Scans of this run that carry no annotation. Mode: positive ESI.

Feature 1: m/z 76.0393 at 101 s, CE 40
58.065  100 / 76.039  39 / 59.336  22 / 63.667  21 / 58.638  20

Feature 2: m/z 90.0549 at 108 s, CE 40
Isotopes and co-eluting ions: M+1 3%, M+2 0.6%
72.081  100 / 90.055  17

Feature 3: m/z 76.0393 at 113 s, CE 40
58.065  100 / 76.039  62 / 70.377  33 / 56.880  32 / 70.590  32 / 69.127  32 / 51.236  31 / 71.168  28 / 53.563  26

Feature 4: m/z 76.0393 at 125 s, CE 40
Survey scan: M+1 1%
58.065  100 / 76.039  87 / 73.421  35 / 64.859  34 / 66.005  29 / 68.434  28 / 67.211  27 / 56.858  27

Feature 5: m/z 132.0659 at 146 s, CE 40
86.096  100 / 89.271  5 / 69.070  5 / 107.812  5 / 76.256  5 / 60.011  4 / 50.732  4

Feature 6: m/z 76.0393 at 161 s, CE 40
58.065  100 / 76.040  49 / 73.372  21 / 50.462  19

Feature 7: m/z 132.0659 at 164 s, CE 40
86.096  100

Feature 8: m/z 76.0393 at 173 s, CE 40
58.065  100 / 76.039  59 / 55.811  26 / 52.523  25 / 52.717  24

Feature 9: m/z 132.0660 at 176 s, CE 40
86.096  100

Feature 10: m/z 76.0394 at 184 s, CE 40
58.065  100 / 76.039  64 / 64.451  33 / 61.572  31 / 66.028  30 / 63.276  29

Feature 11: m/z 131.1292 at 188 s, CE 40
86.096  100

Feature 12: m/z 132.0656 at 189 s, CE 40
86.096  100

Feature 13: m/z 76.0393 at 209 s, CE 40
58.065  100 / 76.039  67

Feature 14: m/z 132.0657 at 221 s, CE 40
86.096  100

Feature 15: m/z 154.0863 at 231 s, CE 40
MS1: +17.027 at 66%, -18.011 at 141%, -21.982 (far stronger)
108.081  100 / 154.086  89 / 72.916  37

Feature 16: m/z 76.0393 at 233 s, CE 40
58.065  100 / 76.039  57 / 57.289  27 / 68.755  26 / 50.956  26 / 61.852  25

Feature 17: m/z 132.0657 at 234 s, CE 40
86.096  100

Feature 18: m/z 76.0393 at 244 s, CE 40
58.065  100 / 76.039  49

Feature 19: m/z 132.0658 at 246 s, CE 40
86.096  100 / 69.070  4

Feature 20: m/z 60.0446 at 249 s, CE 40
60.045  100 / 54.471  87 / 50.057  68

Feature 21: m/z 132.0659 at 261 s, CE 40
86.096  100

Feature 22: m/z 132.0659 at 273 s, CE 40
86.096  100

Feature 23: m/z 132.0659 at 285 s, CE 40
86.096  100 / 69.070  5

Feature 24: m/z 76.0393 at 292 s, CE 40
58.065  100 / 76.039  51

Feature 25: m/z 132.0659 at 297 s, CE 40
86.096  100 / 69.070  4

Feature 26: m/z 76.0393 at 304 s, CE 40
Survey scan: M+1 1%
58.065  100 / 76.039  66 / 60.769  25 / 52.490  23 / 54.962  19

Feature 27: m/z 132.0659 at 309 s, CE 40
86.096  100

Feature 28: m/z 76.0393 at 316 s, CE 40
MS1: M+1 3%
76.039  100 / 58.065  73

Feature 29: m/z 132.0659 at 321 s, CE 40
86.096  100

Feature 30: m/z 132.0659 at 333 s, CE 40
86.096  100

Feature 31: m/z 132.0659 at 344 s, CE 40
86.096  100

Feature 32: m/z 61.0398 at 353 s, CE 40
61.040  100 / 60.045  15 / 61.048  14

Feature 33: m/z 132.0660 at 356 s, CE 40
86.096  100

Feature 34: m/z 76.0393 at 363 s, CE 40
58.065  100 / 76.039  31 / 66.171  24 / 70.104  20 / 51.718  18

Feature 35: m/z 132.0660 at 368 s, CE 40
86.096  100

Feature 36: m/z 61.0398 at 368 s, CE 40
61.040  100 / 61.029  23 / 61.048  21 / 60.044  16

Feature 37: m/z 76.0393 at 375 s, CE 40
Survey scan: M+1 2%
58.065  100 / 76.039  23 / 51.170  12

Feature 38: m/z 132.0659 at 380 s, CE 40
86.096  100

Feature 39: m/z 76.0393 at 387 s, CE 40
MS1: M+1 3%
58.065  100 / 76.039  55 / 63.266  25 / 71.382  25

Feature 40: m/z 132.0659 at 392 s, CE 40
86.096  100

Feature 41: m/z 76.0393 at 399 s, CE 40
58.065  100 / 76.040  43 / 56.271  22 / 50.614  20

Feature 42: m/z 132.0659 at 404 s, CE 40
86.096  100

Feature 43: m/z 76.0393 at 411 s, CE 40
58.065  100 / 76.039  58

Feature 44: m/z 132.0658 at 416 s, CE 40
86.096  100 / 69.070  4

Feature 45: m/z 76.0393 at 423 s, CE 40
58.065  100 / 76.039  26 / 52.822  20

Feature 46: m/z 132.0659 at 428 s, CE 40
86.096  100

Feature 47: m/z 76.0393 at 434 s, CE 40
58.065  100 / 66.840  15

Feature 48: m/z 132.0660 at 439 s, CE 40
86.096  100 / 69.070  4

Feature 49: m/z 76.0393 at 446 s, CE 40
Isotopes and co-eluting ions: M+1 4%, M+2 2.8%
58.065  100 / 76.039  19 / 64.515  12 / 54.194  11 / 51.757  10 / 51.211  10

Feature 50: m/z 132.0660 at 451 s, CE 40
86.096  100

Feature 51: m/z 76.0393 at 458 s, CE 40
58.065  100 / 76.039  21 / 66.212  19 / 67.243  19 / 66.455  18 / 52.142  17

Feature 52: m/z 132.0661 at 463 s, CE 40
86.096  100 / 69.070  4

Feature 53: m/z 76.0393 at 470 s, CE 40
58.065  100 / 76.039  26 / 67.522  13 / 50.226  12

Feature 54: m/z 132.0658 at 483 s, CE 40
86.096  100 / 69.070  4

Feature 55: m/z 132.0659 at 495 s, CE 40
86.096  100

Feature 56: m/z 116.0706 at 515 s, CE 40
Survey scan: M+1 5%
70.065  100 / 116.071  28

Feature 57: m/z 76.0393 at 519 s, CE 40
58.065  100 / 76.039  13 / 51.075  12 / 56.716  11

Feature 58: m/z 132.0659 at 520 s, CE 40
86.096  100 / 69.070  5

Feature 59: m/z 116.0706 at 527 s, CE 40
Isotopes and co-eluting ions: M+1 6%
70.065  100 / 116.071  29

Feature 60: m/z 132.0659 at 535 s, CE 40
86.096  100

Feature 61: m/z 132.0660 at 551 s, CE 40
86.096  100 / 69.070  5

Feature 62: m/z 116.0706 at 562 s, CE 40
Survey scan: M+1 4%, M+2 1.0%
70.065  100 / 116.071  29

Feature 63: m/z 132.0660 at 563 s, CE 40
86.096  100

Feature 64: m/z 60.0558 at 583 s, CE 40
60.056  100 / 56.205  1 / 51.947  1

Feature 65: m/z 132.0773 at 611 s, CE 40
86.096  100

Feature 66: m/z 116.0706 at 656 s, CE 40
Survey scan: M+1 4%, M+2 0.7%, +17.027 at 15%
70.065  100 / 116.071  28

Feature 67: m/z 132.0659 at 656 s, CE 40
86.096  100 / 69.070  5

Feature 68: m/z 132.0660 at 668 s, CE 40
86.096  100 / 69.070  5

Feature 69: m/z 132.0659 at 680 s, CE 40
86.096  100

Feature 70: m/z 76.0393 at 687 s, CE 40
58.065  100 / 76.039  23

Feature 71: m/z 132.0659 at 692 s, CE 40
86.096  100 / 69.070  5

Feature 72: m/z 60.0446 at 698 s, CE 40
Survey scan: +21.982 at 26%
55.681  100 / 55.317  97

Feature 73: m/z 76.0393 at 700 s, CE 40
58.066  100 / 76.039  28 / 69.864  19 / 69.042  18 / 51.747  17 / 58.817  17

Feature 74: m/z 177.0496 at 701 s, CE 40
135.003  100 / 136.062  60 / 135.901  59 / 175.130  57 / 98.099  56 / 91.924  55 / 148.032  52 / 101.051  44 / 54.933  38

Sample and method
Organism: Mus musculus
Acquired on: Thermo Q Exactive Orbitrap
Material: T cells
Extract: 80% methanol
Run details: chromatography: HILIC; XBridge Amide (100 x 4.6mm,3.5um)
